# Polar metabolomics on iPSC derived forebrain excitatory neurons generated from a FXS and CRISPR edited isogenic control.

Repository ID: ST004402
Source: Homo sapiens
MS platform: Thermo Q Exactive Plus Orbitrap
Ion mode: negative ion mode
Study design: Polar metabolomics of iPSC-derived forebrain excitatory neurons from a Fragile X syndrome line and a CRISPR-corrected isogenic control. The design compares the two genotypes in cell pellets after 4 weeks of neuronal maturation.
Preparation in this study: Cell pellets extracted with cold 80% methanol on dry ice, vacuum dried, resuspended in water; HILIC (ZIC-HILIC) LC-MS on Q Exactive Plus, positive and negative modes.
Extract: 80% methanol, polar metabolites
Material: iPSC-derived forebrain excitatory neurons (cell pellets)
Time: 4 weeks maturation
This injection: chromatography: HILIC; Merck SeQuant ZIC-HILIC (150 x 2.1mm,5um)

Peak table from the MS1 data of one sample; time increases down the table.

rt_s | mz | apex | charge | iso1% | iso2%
875 | 174.030 | 5.2e4 | - | - | -
875 | 217.084 | 4.7e4 | - | - | -
875 | 207.052 | 4.3e4 | - | - | -
875 | 188.065 | 4.3e4 | - | - | -
875 | 168.077 | 4.1e4 | - | - | -
875 | 139.061 | 3.6e4 | - | - | -
875 | 176.065 | 3.6e4 | - | - | -
875 | 129.030 | 3.6e4 | - | - | -
875 | 116.923 | 3.4e4 | - | - | -
875 | 235.074 | 3.4e4 | - | - | -
875 | 148.961 | 3.4e4 | - | - | -
875 | 281.116 | 4.0e4 | - | - | -
875 | 245.079 | 3.3e4 | - | - | -
877 | 155.035 | 1.2e5 | - | - | -
877 | 172.051 | 1.1e5 | - | - | -
877 | 162.030 | 1.1e5 | - | - | -
877 | 215.093 | 7.6e4 | - | - | -
877 | 106.036 | 4.4e4 | - | - | -
877 | 216.052 | 4.3e4 | - | - | -
877 | 106.048 | 4.2e4 | - | - | -
877 | 171.030 | 4.0e4 | - | - | -
877 | 112.003 | 3.8e4 | - | - | -
877 | 175.025 | 3.5e4 | - | - | -
877 | 134.054 | 3.4e4 | - | - | -
878 | 117.020 | 1.8e5 | - | - | -
878 | 109.003 | 5.1e4 | - | - | -
878 | 180.041 | 4.7e4 | - | - | -
878 | 153.066 | 4.7e4 | - | - | -
878 | 95.060 | 4.6e4 | - | - | -
878 | 156.041 | 4.4e4 | - | - | -
878 | 132.031 | 4.1e4 | - | - | -
878 | 195.067 | 3.9e4 | - | - | -
878 | 121.059 | 3.7e4 | - | - | -
878 | 93.045 | 3.3e4 | - | - | -
879 | 186.041 | 4.5e4 | - | - | -
879 | 187.081 | 4.3e4 | - | - | -
879 | 221.068 | 4.1e4 | - | - | -
879 | 201.041 | 3.6e4 | - | - | -
881 | 196.910 | 4.1e4 | - | - | -
881 | 116.931 | 3.8e4 | - | - | -
884 | 130.929 | 3.6e4 | - | - | -
884 | 136.039 | 3.4e4 | - | - | -
884 | 224.057 | 3.3e4 | - | - | -
887 | 196.935 | 3.3e4 | - | - | -
890 | 135.894 | 3.3e4 | - | - | -
891 | 72.008 | 4.6e4 | - | - | -
891 | 170.996 | 4.3e4 | - | - | -
891 | 151.039 | 3.7e4 | - | - | -
891 | 220.899 | 3.7e4 | - | - | -
893 | 117.020 | 1.6e5 | - | - | -
893 | 167.045 | 4.3e4 | - | - | -
893 | 124.014 | 3.4e4 | - | - | -
894 | 107.037 | 9.6e4 | - | - | -
894 | 187.098 | 4.2e4 | - | - | -
894 | 93.028 | 3.6e4 | - | - | -
894 | 130.050 | 3.6e4 | - | - | -
900 | 94.037 | 3.9e4 | - | - | -
900 | 122.966 | 3.4e4 | - | - | -
901 | 132.031 | 5.4e4 | - | - | -
901 | 188.046 | 5.0e4 | - | - | -
901 | 145.040 | 4.2e4 | - | - | -
901 | 139.014 | 4.2e4 | - | - | -
901 | 134.054 | 3.7e4 | - | - | -
903 | 94.003 | 2.5e5 | - | - | -
903 | 117.020 | 2.0e5 | - | - | -
903 | 178.061 | 1.7e5 | - | - | -
903 | 137.046 | 1.1e5 | - | - | -
903 | 218.068 | 1.0e5 | - | - | -
903 | 107.037 | 8.8e4 | - | - | -
903 | 76.003 | 8.2e4 | - | - | -
903 | 155.045 | 7.1e4 | - | - | -
903 | 220.084 | 6.8e4 | - | - | -
903 | 163.050 | 5.6e4 | - | - | -
903 | 141.066 | 5.3e4 | - | - | -
903 | 109.003 | 5.3e4 | - | - | -
903 | 231.100 | 5.2e4 | - | - | -
903 | 207.052 | 4.9e4 | - | - | -
903 | 204.052 | 4.5e4 | - | - | -
903 | 106.048 | 4.4e4 | - | - | -
903 | 131.060 | 4.3e4 | - | - | -
903 | 221.068 | 4.2e4 | - | - | -
903 | 192.088 | 4.2e4 | - | - | -
903 | 194.057 | 4.1e4 | - | - | -
903 | 156.041 | 4.0e4 | - | - | -
903 | 188.082 | 4.0e4 | - | - | -
903 | 92.013 | 4.0e4 | - | - | -
903 | 176.065 | 3.9e4 | - | - | -
903 | 216.052 | 3.8e4 | - | - | -
903 | 106.043 | 3.7e4 | - | - | -
903 | 162.041 | 3.5e4 | - | - | -
903 | 260.079 | 3.5e4 | - | - | -
903 | 198.042 | 3.4e4 | - | - | -
904 | 294.831 | 5.0e4 | - | - | -
904 | 124.014 | 3.8e4 | - | - | -
904 | 112.003 | 3.6e4 | - | - | -
906 | 194.946 | 3.8e4 | - | - | -
906 | 136.039 | 3.6e4 | - | - | -
906 | 195.067 | 3.5e4 | - | - | -
907 | 165.091 | 4.9e4 | - | - | -
907 | 116.923 | 4.4e4 | - | - | -
